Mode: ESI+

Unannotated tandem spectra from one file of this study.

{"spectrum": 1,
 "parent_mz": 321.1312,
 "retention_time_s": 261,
 "ms2": [[321.131, 9999], [221.265, 514], [120.057, 321], [187.058, 142], [195.044, 109], [117.952, 92], [268.177, 85], [170.816, 83], [213.014, 80], [123.117, 78], [157.861, 78]]}

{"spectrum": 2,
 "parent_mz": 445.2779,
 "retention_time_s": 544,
 "ms2": [[445.277, 9999], [283.225, 490], [84.081, 211], [123.117, 147], [184.134, 66], [202.107, 55], [360.166, 50]]}

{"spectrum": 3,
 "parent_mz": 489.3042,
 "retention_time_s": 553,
 "ms2": [[489.304, 9999], [327.251, 1177], [217.043, 940], [303.099, 122], [401.476, 63], [291.788, 62], [408.171, 61], [131.929, 61], [79.005, 60], [183.850, 54], [108.150, 53]]}

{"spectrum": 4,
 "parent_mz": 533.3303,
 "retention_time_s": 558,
 "ms2": [[533.330, 9999], [371.277, 1556], [518.303, 76], [372.278, 69], [363.044, 66], [320.944, 65], [435.724, 62], [392.758, 60], [192.785, 59], [386.667, 59], [70.985, 58], [359.154, 55]]}

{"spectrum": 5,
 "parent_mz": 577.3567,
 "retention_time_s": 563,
 "ms2": [[577.356, 9999], [415.303, 1814], [362.839, 148], [303.098, 124], [399.691, 112], [444.128, 109], [280.221, 108], [172.990, 104], [136.095, 97], [165.988, 96], [58.089, 93]]}

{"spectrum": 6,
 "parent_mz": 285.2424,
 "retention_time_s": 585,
 "ms2": [[57.071, 9999], [71.086, 9789], [95.086, 6869], [285.242, 5605], [85.102, 5463], [69.071, 3510], [57.034, 3425], [81.071, 3354], [216.880, 2946], [109.102, 2890], [216.893, 2815], [67.055, 2084], [97.102, 1614], [123.117, 1485], [83.086, 1272], [55.055, 904], [103.076, 878], [89.060, 875], [229.216, 864], [211.206, 557], [85.065, 507], [111.117, 406], [142.881, 392], [251.307, 389], [117.091, 388], [266.317, 377], [169.963, 358], [64.955, 336], [80.951, 332]]}

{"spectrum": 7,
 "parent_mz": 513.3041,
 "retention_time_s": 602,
 "ms2": [[513.304, 9999], [222.946, 441], [222.934, 204], [255.888, 167], [267.775, 159], [351.252, 155], [126.873, 150], [452.530, 149], [62.987, 149], [287.986, 146], [89.906, 144]]}

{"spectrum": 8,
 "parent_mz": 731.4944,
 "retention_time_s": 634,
 "ms2": [[285.242, 9999], [303.079, 9921], [549.906, 2849], [450.021, 2812], [130.052, 2795], [84.951, 2693], [378.212, 2685], [158.115, 2392], [169.217, 2292]]}

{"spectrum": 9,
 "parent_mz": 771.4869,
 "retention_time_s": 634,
 "ms2": [[469.278, 9999], [543.278, 4938], [214.774, 3481], [771.487, 3230], [325.198, 2553], [285.243, 1643], [470.278, 886], [91.040, 793], [243.084, 576], [211.206, 573], [214.787, 534], [85.029, 498], [127.039, 305]]}

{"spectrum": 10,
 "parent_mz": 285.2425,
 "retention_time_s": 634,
 "ms2": [[57.071, 9999], [71.086, 8925], [85.102, 5390], [285.242, 5288], [95.086, 5019], [109.102, 3708], [57.034, 3442], [81.071, 3264], [69.071, 2942], [83.086, 1915], [229.216, 1551], [123.117, 1360], [67.055, 1110], [121.101, 673], [89.060, 599], [93.070, 593], [211.206, 568], [111.117, 529], [97.102, 493], [137.133, 477], [55.055, 412], [103.076, 320], [158.009, 318]]}

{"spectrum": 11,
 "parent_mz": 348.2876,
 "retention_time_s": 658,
 "ms2": [[348.287, 9999], [165.049, 1465], [184.170, 882], [166.052, 545], [96.886, 443], [92.105, 437], [144.157, 418], [89.061, 406], [243.165, 377], [146.947, 362]]}

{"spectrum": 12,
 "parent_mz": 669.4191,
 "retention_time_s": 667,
 "ms2": [[469.278, 9999], [441.210, 5502], [669.420, 4887], [285.243, 2237], [223.171, 910], [211.206, 785], [91.040, 741], [127.039, 547], [185.042, 518], [97.029, 493], [565.057, 479], [256.266, 425], [223.159, 418], [74.984, 360]]}

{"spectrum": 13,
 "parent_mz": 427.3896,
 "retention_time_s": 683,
 "ms2": [[324.326, 9999], [325.330, 765]]}

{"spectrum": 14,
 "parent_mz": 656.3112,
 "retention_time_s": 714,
 "ms2": [[565.211, 9999], [509.150, 9750], [337.024, 2049], [393.085, 1610], [453.086, 1586], [377.055, 1488], [57.071, 479], [173.133, 452], [196.067, 448], [566.211, 448], [99.065, 420], [314.866, 403], [258.946, 401], [259.161, 398], [265.091, 378], [339.287, 343], [93.999, 341]]}

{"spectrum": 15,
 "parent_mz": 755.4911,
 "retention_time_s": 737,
 "ms2": [[469.278, 9999], [301.089, 7226], [373.111, 5683], [541.299, 4724], [385.183, 3967], [185.042, 2783], [457.205, 1850], [349.235, 1843], [315.105, 1659], [181.047, 1610], [285.242, 1388], [415.157, 1261], [555.314, 1237], [470.280, 1221], [201.037, 1131], [569.329, 962], [429.173, 882], [243.084, 876], [471.220, 860], [443.189, 826], [583.346, 785], [387.126, 683], [485.237, 665], [653.387, 658], [317.084, 645], [499.251, 640], [195.063, 617], [227.052, 585], [367.246, 544], [343.136, 530], [97.029, 509], [85.029, 493], [721.814, 488], [527.282, 479], [91.039, 474], [95.086, 441]]}

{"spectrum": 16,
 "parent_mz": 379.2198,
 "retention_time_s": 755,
 "ms2": [[379.221, 9999], [81.071, 9203], [67.055, 8280], [123.117, 7397], [69.071, 6469], [302.167, 6450], [66.017, 6205], [165.164, 5932]]}

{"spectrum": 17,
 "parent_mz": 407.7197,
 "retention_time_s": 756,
 "ms2": [[69.071, 9999], [95.086, 9081], [188.925, 8896], [226.941, 8407], [165.048, 7753], [362.700, 7524], [244.952, 7455], [362.722, 7411], [136.074, 7372], [151.859, 7240], [331.039, 6371]]}

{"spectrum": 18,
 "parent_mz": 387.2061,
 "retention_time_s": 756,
 "ms2": [[303.102, 9999], [97.106, 2325], [103.192, 2262], [138.764, 2253], [269.382, 2143], [214.449, 2129], [116.465, 2024], [102.821, 1952], [289.952, 1931], [112.501, 1905], [136.220, 1876], [77.117, 1827], [149.762, 1782]]}

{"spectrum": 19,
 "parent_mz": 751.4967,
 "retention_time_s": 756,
 "ms2": [[483.293, 9999], [509.274, 2575], [469.278, 2361], [291.193, 2264], [751.499, 743], [523.287, 569], [243.084, 525], [418.324, 483], [91.040, 476], [104.905, 453], [305.211, 427], [299.258, 419], [225.221, 417], [112.894, 406], [218.765, 401], [62.005, 396], [85.029, 384], [438.093, 355]]}

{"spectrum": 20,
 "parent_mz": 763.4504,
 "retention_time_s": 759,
 "ms2": [[198.974, 9999], [497.309, 2466], [507.257, 1326], [299.196, 921], [289.178, 877], [435.189, 823], [216.985, 779], [487.244, 732], [176.992, 652], [311.258, 400], [95.086, 367], [509.225, 363], [495.293, 348]]}

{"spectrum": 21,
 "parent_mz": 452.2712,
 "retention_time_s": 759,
 "ms2": [[285.242, 9999], [170.996, 8822], [81.070, 7485], [69.071, 7040], [71.086, 6967], [191.039, 6616], [324.151, 6323], [182.032, 5888], [71.957, 5571], [95.086, 5497], [87.906, 5361], [189.007, 5205], [94.923, 5131], [429.843, 4987], [102.859, 4904], [110.922, 4848], [77.926, 4626], [96.098, 4555], [70.082, 4069]]}

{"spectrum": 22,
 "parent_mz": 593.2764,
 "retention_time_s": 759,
 "ms2": [[519.239, 9999], [593.275, 4638], [491.244, 3149], [520.244, 1528], [447.218, 611], [575.266, 503], [303.101, 310]]}

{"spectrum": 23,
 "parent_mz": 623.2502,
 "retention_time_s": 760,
 "ms2": [[536.242, 9999], [519.240, 5795], [501.229, 4497], [463.213, 4191], [563.229, 4179], [491.244, 4028], [521.218, 3086], [449.198, 2837], [464.221, 2510], [545.218, 2367], [535.235, 2325], [492.252, 1977], [490.200, 1763], [217.758, 1328], [502.234, 976], [537.246, 937], [490.237, 917], [475.248, 892], [605.240, 763], [418.214, 759], [520.244, 727], [564.234, 713], [450.202, 686], [419.222, 621], [477.228, 619], [546.224, 610], [579.260, 546], [524.241, 523], [473.235, 520], [491.208, 517], [522.223, 495], [503.208, 479], [420.231, 470]]}

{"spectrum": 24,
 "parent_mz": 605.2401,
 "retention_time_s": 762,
 "ms2": [[545.219, 9999], [517.224, 8388], [605.240, 4631], [577.245, 4289], [473.198, 2341], [445.203, 1286], [472.190, 1261], [546.222, 1219], [444.195, 863], [485.198, 828], [518.227, 828], [499.213, 616], [578.249, 522], [471.182, 503], [476.221, 409], [443.187, 365], [471.219, 349], [504.216, 348], [559.235, 318], [431.186, 309]]}

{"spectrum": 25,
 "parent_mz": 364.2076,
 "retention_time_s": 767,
 "ms2": [[214.962, 9999], [214.948, 8778], [177.861, 806], [225.790, 700], [80.026, 696], [185.892, 661]]}

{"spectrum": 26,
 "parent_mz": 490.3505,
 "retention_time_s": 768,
 "ms2": [[212.053, 9999], [160.884, 441], [362.259, 397], [122.859, 378], [426.981, 372], [134.869, 368], [111.095, 330]]}

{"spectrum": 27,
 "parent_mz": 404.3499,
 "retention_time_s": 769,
 "ms2": [[404.350, 9999], [222.179, 2197], [286.352, 563], [50.028, 557], [150.900, 529], [361.196, 527], [56.933, 515], [179.155, 492], [268.916, 462], [80.988, 461], [156.852, 438]]}

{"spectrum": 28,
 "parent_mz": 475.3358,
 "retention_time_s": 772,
 "ms2": [[207.059, 9999], [165.048, 4951], [457.325, 3874], [475.336, 1488], [164.040, 1011], [429.330, 449], [458.328, 384], [208.062, 323]]}

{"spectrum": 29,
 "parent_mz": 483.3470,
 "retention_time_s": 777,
 "ms2": [[201.055, 9999], [173.060, 550], [217.050, 529], [171.044, 523], [81.070, 469], [83.086, 440], [57.071, 426], [69.071, 424], [187.075, 408], [202.058, 394], [159.044, 356], [185.060, 339], [95.086, 314]]}

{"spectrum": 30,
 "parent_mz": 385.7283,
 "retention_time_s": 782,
 "ms2": [[285.243, 9999], [71.086, 9023], [301.147, 8979], [357.172, 7880], [319.159, 5517]]}

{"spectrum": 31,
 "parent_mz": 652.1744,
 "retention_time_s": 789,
 "ms2": [[492.138, 9999], [592.153, 6738], [519.126, 1639], [535.155, 1208], [493.143, 961], [593.156, 806], [220.920, 805], [536.163, 743], [520.133, 740], [504.100, 613], [220.907, 344]]}

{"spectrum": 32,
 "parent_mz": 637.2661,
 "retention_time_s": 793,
 "ms2": [[563.229, 9999], [463.214, 2636], [218.256, 2107], [501.229, 1981], [478.237, 1600], [519.239, 1421], [564.232, 1029], [477.230, 781], [525.180, 398], [545.218, 350], [337.024, 327]]}

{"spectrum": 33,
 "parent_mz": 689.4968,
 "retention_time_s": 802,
 "ms2": [[335.219, 9999], [391.245, 4262], [689.498, 1571], [377.266, 1021], [151.075, 819], [321.240, 487], [336.223, 486], [95.086, 420]]}

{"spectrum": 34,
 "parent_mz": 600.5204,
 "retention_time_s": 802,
 "ms2": [[95.086, 9999], [119.086, 9721], [93.070, 9687], [109.102, 9286], [173.132, 7885], [493.537, 7699], [171.117, 7665], [470.354, 7533], [133.903, 6972], [159.117, 6962], [283.154, 6928], [61.051, 6742], [154.828, 6718], [145.101, 6655]]}

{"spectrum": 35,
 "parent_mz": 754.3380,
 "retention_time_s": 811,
 "ms2": [[135.081, 9999], [345.185, 2453], [295.133, 2385], [251.143, 2380], [107.050, 710], [389.175, 516]]}

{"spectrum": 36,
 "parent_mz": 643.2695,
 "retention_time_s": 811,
 "ms2": [[135.081, 9999], [251.143, 5131], [345.185, 1257], [295.133, 843], [107.050, 842], [133.065, 374]]}

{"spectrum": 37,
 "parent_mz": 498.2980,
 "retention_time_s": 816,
 "ms2": [[223.036, 9999], [223.047, 6845], [223.022, 5327], [149.023, 4724], [125.871, 4721], [291.082, 4262], [185.945, 4182], [115.143, 4087], [240.173, 3945], [360.981, 3935]]}

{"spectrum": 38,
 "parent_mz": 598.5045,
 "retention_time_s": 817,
 "ms2": [[223.023, 9999], [223.036, 9604], [547.780, 5439], [395.053, 5205], [304.213, 4753], [247.267, 4643], [76.948, 4502]]}

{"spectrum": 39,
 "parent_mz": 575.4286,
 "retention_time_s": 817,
 "ms2": [[291.193, 9999], [575.428, 2964], [347.219, 2419], [285.242, 1916], [504.253, 1139], [292.197, 667], [95.086, 487], [503.242, 463], [69.071, 380]]}

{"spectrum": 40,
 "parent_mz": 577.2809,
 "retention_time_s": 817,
 "ms2": [[577.281, 9999], [504.251, 554], [503.244, 322], [518.268, 206], [460.263, 180], [545.255, 90], [459.255, 69], [465.303, 68], [363.059, 67], [291.193, 62], [490.237, 60], [517.258, 58], [81.071, 56], [445.236, 55], [101.059, 52], [542.345, 50]]}
